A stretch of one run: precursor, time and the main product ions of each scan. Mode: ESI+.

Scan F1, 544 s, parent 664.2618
Mz: [184.0710,215.1843,226.9472,320.8571,329.0056,329.2439,454.0664,465.2123,501.3489,509.1772,510.1696,521.4943,521.9259,562.2822,565.2416,565.2579,566.2469,566.9042,621.3098,622.3112,624.3114,643.2905,643.3451,644.2866,660.4371,661.2756,662.3552,662.4371]
I: [25,28,27,22,33,31,25,22,22,25,22,34,25,23,29,32,23,23,71,79,25,100,34,28,23,25,27,24]

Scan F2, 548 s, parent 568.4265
Mz: [120.0946,143.0797,145.0964,147.1074,157.1066,158.9615,161.1346,166.9925,188.1189,198.1493,210.1312,225.1351,226.9491,227.9551,228.2344,238.1629,248.1318,251.2385,257.2387,257.2688,266.1393,275.1754,311.3197,323.2264,460.2684,464.3547,504.7794,566.3692]
I: [20,17,23,16,21,28,16,15,20,17,19,21,100,19,16,19,20,19,20,19,18,18,19,16,25,21,16,16]

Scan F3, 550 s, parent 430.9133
Mz: [137.0937,140.8227,140.9797,158.9636,161.1712,165.0833,182.8884,184.0760,206.0406,226.9563,227.8591,250.1019,259.1052,264.2046,300.8876,311.3339,362.8555,371.2233,371.2693,429.3019]
I: [34,4,34,100,16,36,32,44,8,30,5,5,40,33,36,36,18,37,34,32]

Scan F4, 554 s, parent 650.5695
Mz: [115.0845,198.0708,258.9224,285.2362,297.2687,300.9597,310.9125,330.8804,333.3161,352.3540,369.3091,376.2097,376.9238,411.2350,416.4910,438.2904,490.9110,511.4413,541.2909,546.8813,581.4348,585.0758,635.4825,641.8309,647.4920,648.3983,648.8016,650.5684]
I: [22,21,24,18,17,17,30,17,16,19,17,18,23,18,16,21,16,23,30,17,17,35,16,26,20,18,20,100]

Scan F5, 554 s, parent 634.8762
Mz: [158.9603,160.9792,163.0450,177.1111,179.8907,226.9509,227.9489,251.1249,253.2664,256.2696,284.2931,285.2933,294.0130,294.9467,362.9269,363.8749,374.1294,431.8145,437.1918,543.4587,551.2623,579.2738,598.9015,620.5934,631.5788,632.4077,632.4677,633.1432]
I: [22,8,11,11,10,100,7,11,8,12,8,16,9,12,11,11,14,9,8,8,8,12,10,8,10,8,8,9]

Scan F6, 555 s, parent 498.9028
Mz: [92.9833,141.1475,151.9591,158.9651,159.9651,162.9386,185.0845,212.2362,226.9486,226.9697,228.9624,230.9228,240.1871,242.2506,242.9259,248.9301,258.2703,293.1785,312.2998,318.9393,344.0596,347.1508,349.2886,371.2004,399.1847,430.3080,457.3995,489.6875]
I: [28,24,20,100,21,25,24,18,61,26,24,17,26,21,17,28,24,27,15,19,13,13,29,23,33,20,22,17]

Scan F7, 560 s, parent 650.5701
Mz: [97.1034,159.0772,226.9473,240.9149,264.1236,281.2898,283.1175,304.7015,312.8693,344.3619,427.2765,448.8511,461.3210,496.3336,509.4807,524.3918,555.3370,587.3871,587.4065,630.7888,638.7867,647.4713,647.5659,648.3483,648.4098,648.5552,648.6572,650.5705]
I: [14,13,12,11,10,14,12,16,16,12,11,17,10,10,15,10,10,13,16,12,11,12,18,14,26,17,10,100]

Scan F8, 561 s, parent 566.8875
Mz: [109.1006,119.0856,123.1125,131.0715,133.1014,136.1197,145.0996,155.0888,158.9610,176.1465,199.1502,226.9488,228.2376,241.1620,243.1770,256.2570,301.1947,303.2174,309.2824,310.3008,336.2461,338.3428,417.3119,476.3744,496.3604,507.3838,564.6174,565.3616]
I: [20,22,25,25,22,23,25,24,43,20,22,100,21,28,24,21,23,25,20,38,20,25,30,25,21,22,22,47]

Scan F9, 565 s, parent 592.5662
Mz: [146.1196,216.9238,226.9607,283.2615,284.2635,303.2935,332.3548,336.3225,336.3663,337.3300,338.3500,354.3283,379.1671,390.2539,431.3935,433.3579,436.8429,444.3242,470.7672,475.3961,514.7622,517.1115,527.4020,532.3697,538.3431,544.3591,590.3997,592.5672]
I: [13,19,16,100,34,18,16,58,14,33,13,17,14,16,13,13,13,15,17,13,15,17,14,13,16,13,13,97]

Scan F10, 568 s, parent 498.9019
Mz: [54.0554,90.9709,121.0621,152.8774,158.9660,159.0822,167.0363,212.2332,226.9503,227.9608,235.1277,257.2579,283.3183,295.1535,380.1748,423.3387,445.2556,464.4638,465.4914,466.5304,481.2164,496.3426]
I: [23,28,25,24,100,7,24,28,34,22,22,19,13,23,14,18,10,24,18,17,16,63]

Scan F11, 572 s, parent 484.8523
Mz: [171.0987,201.1475,209.1149,226.9492,247.1314,250.1956,252.7473,270.0912,274.2815,336.7743,347.1831,353.1680,353.9047,411.2506,438.8439,441.2981,442.2994,443.2988,453.2856,480.3038,480.7398,482.2543,482.4814,482.8310,483.2812,483.3469,484.8462]
I: [25,38,46,57,38,38,15,50,22,27,19,24,25,32,36,67,51,79,54,26,19,30,30,41,24,28,100]

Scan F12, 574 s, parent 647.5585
Mz: [149.0137,164.1029,175.1049,211.0892,226.9459,239.9243,242.9220,244.8820,294.9511,308.9162,330.8980,362.9227,379.9334,415.2249,415.7479,420.8776,483.3160,516.8525,540.7812,576.3804,578.3685,585.3732,600.2740,627.1010,629.3943,644.5286,645.5178,647.5624]
I: [30,34,34,26,92,26,81,27,32,28,30,30,32,28,33,30,26,34,28,32,37,29,26,35,26,29,56,100]

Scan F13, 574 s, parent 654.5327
Mz: [136.0752,153.0492,156.0633,158.9614,184.0760,210.1342,215.0846,235.1084,242.9344,267.1279,279.2114,282.2707,294.2036,312.3164,338.2248,338.3382,339.3670,383.0801,429.3747,467.4619,476.2323,497.4142,507.3779,517.4450,599.5384,632.7469,650.6479,654.5284]
I: [21,18,24,32,19,21,21,21,21,18,24,24,21,18,23,52,23,23,20,25,18,20,21,19,25,18,19,100]

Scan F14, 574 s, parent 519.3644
Mz: [117.0514,135.0008,137.0537,184.8865,185.0352,193.1192,230.2455,242.9251,250.9480,272.8832,347.9654,351.1747,380.2785,384.0189,390.8465,407.2357,408.2470,410.2467,463.2828,516.4357,517.1992,517.3910,517.4130,517.4348,517.4535,517.5355,517.5762,519.3687]
I: [32,33,28,28,33,25,28,32,33,30,32,27,28,35,30,62,30,33,26,26,27,35,27,33,27,28,40,100]

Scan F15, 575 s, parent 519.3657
Mz: [116.0210,135.0056,136.9259,157.8402,161.0296,188.9738,229.1877,276.9232,291.1517,317.2466,321.1661,329.2326,331.2241,363.2377,365.2229,391.1852,405.2870,407.2367,408.2401,408.3118,409.2407,445.3347,449.2341,459.4117,488.8111,517.3706,517.4606,519.3638]
I: [13,13,11,12,10,18,12,14,13,16,10,10,10,11,11,12,13,37,13,11,14,10,9,12,10,23,18,100]

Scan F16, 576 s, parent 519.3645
Mz: [123.0749,158.9568,158.9919,226.9472,252.8679,258.2733,295.1125,306.1718,320.2154,344.8455,385.1855,390.2342,407.0833,407.2377,415.3556,416.8852,432.3689,451.3152,460.4285,461.3423,484.8400,485.3525,485.8666,492.5017,516.4377,517.3492,517.5411,519.3651]
I: [14,15,15,10,11,11,16,11,11,12,11,10,10,31,10,10,10,10,10,10,11,11,12,13,13,14,24,100]

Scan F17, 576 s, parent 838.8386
Mz: [81.8733,123.0926,184.0723,184.1034,185.0762,226.9621,233.2254,235.1307,244.9996,255.1566,362.9325,382.0928,430.9127,484.7305,498.8943,499.9139,502.8686,556.8480,567.1457,591.4440,607.4307,634.9066,660.2325,702.7416,768.5890,770.6030,835.5153,835.6840]
I: [11,9,100,10,14,10,10,11,13,8,37,9,47,9,11,8,9,8,9,9,10,9,10,10,10,9,9,11]

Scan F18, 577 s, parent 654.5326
Mz: [119.0875,120.0989,132.9889,133.1059,144.1619,158.9693,179.1074,196.1274,212.1462,226.9483,307.1854,312.3277,314.3380,326.2407,338.3424,339.3485,354.3358,371.2307,428.8647,431.3397,518.3378,519.3708,651.4330,651.5693,652.2496,652.5939,652.6702,654.5244]
I: [13,16,18,18,15,16,17,14,13,43,18,21,20,18,58,15,17,16,15,13,15,14,17,32,24,13,14,100]

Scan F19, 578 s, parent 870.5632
Mz: [125.0022,135.0567,184.0757,226.9509,267.1742,284.2968,378.9040,402.2503,414.8291,430.9099,442.2934,455.2151,455.3023,460.9368,498.8965,557.5526,624.9779,677.4130,691.4778,699.2034,733.5428,745.4745,785.6835,799.5256,802.5619,803.5750,868.5870,868.6544]
I: [52,52,89,40,40,41,43,39,46,51,99,38,48,47,38,43,52,37,46,40,46,50,40,47,100,79,42,40]

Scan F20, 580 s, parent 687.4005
Mz: [49.9022,133.0990,162.1423,184.0707,199.1417,226.9534,226.9772,229.2151,245.1349,265.1946,269.1172,293.2776,311.2509,312.3189,329.2474,333.1676,466.8507,478.4367,523.4767,547.5057,549.5250,555.3613,561.7165,596.3584,661.9869,684.6066,685.5309,687.4009]
I: [21,25,23,47,23,26,25,23,29,23,30,27,29,28,21,23,20,22,27,21,25,28,21,26,22,21,33,100]

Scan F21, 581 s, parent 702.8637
Mz: [135.1167,137.1309,143.1226,158.9620,167.1776,171.0990,184.0714,185.0687,209.9387,226.9502,253.1558,280.0003,294.9413,303.1377,311.2554,325.2733,337.2640,338.2658,339.2851,340.2936,362.3423,362.9206,363.9245,403.3199,416.3250,430.9082,700.4813,700.6184]
I: [8,8,10,7,8,7,30,7,8,100,9,8,25,8,12,10,14,8,27,9,10,15,8,10,8,14,23,13]

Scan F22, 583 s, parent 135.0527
Mz: [93.0560,106.0802,107.0678,108.9094,116.0531,120.0805,121.0847,122.0839]
I: [39,35,28,17,4,46,100,30]

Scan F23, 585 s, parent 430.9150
Mz: [90.9783,156.9319,158.9634,184.0735,193.0117,206.1402,226.9500,237.8105,266.8780,311.2892,312.2940,319.2051,341.2057,346.2686,364.9911,386.3107,392.3072,401.0817,429.2805,429.3134]
I: [32,28,100,29,22,36,51,13,21,32,25,36,20,17,9,24,21,20,26,17]

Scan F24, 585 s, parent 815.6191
Mz: [87.0993,90.9746,100.9987,106.9526,146.9805,164.1261,184.0719,226.9600,270.9779,362.9156,406.9498,437.1792,469.4126,499.8976,586.9053,610.5223,632.5476,753.5157,755.4995,756.5592,757.4983,757.5526,758.5372,758.5744,759.4754,759.5222,760.5269,815.6202]
I: [33,30,33,27,28,23,94,65,26,28,31,29,28,30,24,24,34,24,53,56,30,55,25,48,29,34,54,100]

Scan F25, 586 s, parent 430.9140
Mz: [129.8650,158.9626,159.1267,159.9763,165.0983,176.9735,178.0892,184.0762,190.0883,212.2155,226.9440,311.2772,312.3027,329.1568,343.1888,361.2427,415.2781,429.2720,429.3160]
I: [16,100,12,12,25,18,11,20,20,21,33,16,21,19,21,9,7,24,19]

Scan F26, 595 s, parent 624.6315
Mz: [117.0883,183.1144,188.1057,197.1344,200.9534,216.9229,219.9812,226.9523,235.1400,249.1026,265.9694,273.1962,274.0813,291.1047,311.2915,312.3354,331.2427,340.3577,341.3495,357.1533,368.9046,499.0094,502.2938,502.8734,555.2959,609.1088,621.4438,622.4173]
I: [56,49,62,66,57,87,45,87,53,57,61,70,62,47,53,41,44,97,46,45,47,47,54,50,42,50,47,100]

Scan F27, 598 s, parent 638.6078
Mz: [107.0494,119.0875,197.9758,226.9494,240.9149,283.2606,284.2588,284.2875,287.1880,294.9381,300.9012,303.1480,309.3260,328.2556,329.3251,341.1436,359.2800,362.9214,367.1606,382.3636,420.8526,425.3257,606.3920,608.3870,635.5667,636.4499,636.5878,638.6074]
I: [10,11,11,80,10,45,11,13,11,11,11,15,10,10,13,11,12,19,10,17,11,10,11,11,18,14,11,100]

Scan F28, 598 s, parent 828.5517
Mz: [158.9768,184.0729,216.9180,255.2043,265.1071,269.9675,295.9364,361.1939,379.9188,398.2430,430.9037,465.1952,478.5714,559.8464,578.8722,623.4817,634.8765,643.5559,645.4820,647.5836,650.8879,762.5566,764.5580,769.5267,770.4775,773.5321,825.6890,828.5493]
I: [23,100,25,23,23,26,27,24,26,25,29,24,31,28,24,26,24,24,64,28,24,26,24,26,43,24,36,30]

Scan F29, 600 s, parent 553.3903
Mz: [158.9638,178.0653,194.0770,200.9588,216.9254,228.2312,238.1903,263.1964,263.2352,282.0773,283.2527,286.3054,311.2958,313.1786,313.7174,314.1835,315.1694,316.1847,357.2392,433.2168,453.7943,464.3543,488.3408,522.3072,550.6354,551.3550,551.6230,553.3935]
I: [19,14,15,15,14,20,15,17,16,13,18,13,36,100,14,27,27,15,15,13,15,14,16,14,23,28,25,28]

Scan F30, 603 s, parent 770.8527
Mz: [109.0963,118.1451,120.1032,158.9610,184.0721,185.0755,203.2066,207.9923,217.1962,226.9497,279.2584,294.9383,296.9327,303.2760,316.2980,361.2728,362.9244,376.2908,384.7058,404.3828,407.3189,408.3160,430.9102,564.5432,601.4256,634.9563,637.4797,768.5933]
I: [8,8,8,9,98,10,8,9,7,100,8,7,9,8,8,10,41,9,10,9,13,16,37,8,9,9,8,10]

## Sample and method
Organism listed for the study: Bryozoan and Tunicates
Instrument: maXis
Study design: Extracts of bryozoan and tunicate invertebrates from a reef were profiled by UPLC-MS/MS for molecular networking.
Preparation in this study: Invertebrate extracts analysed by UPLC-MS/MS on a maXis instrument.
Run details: method: UPLC-MS/MS, maXis; material: invertebrate extract (bryozoan or tunicate)
Study: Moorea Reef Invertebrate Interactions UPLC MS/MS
